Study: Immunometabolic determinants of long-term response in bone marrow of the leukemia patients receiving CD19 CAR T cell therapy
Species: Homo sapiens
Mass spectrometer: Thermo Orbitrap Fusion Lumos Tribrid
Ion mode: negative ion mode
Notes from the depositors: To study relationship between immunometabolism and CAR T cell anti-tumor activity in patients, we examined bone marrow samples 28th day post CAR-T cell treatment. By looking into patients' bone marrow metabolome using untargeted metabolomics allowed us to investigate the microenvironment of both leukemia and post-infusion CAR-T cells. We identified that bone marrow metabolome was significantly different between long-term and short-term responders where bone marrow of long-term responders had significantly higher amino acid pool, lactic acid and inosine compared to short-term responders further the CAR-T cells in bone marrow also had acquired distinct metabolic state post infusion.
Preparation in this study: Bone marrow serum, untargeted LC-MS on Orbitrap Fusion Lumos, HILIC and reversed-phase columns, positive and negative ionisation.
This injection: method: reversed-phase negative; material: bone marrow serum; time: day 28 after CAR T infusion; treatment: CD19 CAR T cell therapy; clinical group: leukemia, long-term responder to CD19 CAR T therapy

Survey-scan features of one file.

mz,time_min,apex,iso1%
401.8600,1.05,8.6e5,-
341.9042,1.05,7.9e5,-
399.8629,1.05,5.8e5,-
459.8188,1.05,5.3e5,-
108.9021,1.05,4.4e5,-
461.8159,1.05,4.0e5,-
457.8216,1.05,3.7e5,-
403.8570,1.05,3.7e5,-
286.0606,1.05,3.4e5,-
577.7331,1.05,2.8e5,-
575.7361,1.05,2.8e5,-
429.9068,1.05,2.8e5,-
369.9509,1.05,2.7e5,-
183.8356,1.05,2.4e5,-
373.9449,1.05,2.2e5,-
102.0562,1.05,2.2e5,-
515.7802,1.05,1.7e5,-
181.8391,1.06,1.1e6,-
131.0828,1.06,1.1e6,-
125.8735,1.06,9.9e5,-
343.9012,1.06,8.5e5,-
196.0749,1.06,7.9e5,-
161.8503,1.06,7.8e5,-
163.8473,1.06,6.9e5,-
127.8704,1.06,6.2e5,-
195.8004,1.06,4.5e5,-
232.0474,1.06,4.1e5,-
517.7772,1.06,3.6e5,-
371.9480,1.06,3.5e5,-
159.8791,1.06,3.5e5,-
519.7741,1.06,3.4e5,-
332.9478,1.06,2.9e5,-
211.8313,1.06,2.8e5,-
345.8983,1.06,2.7e5,-
635.6921,1.06,2.5e5,-
165.8443,1.06,2.3e5,-
290.0061,1.06,2.2e5,-
349.9619,1.06,2.2e5,-
347.9648,1.06,1.7e5,-
626.7358,1.06,1.7e5,-
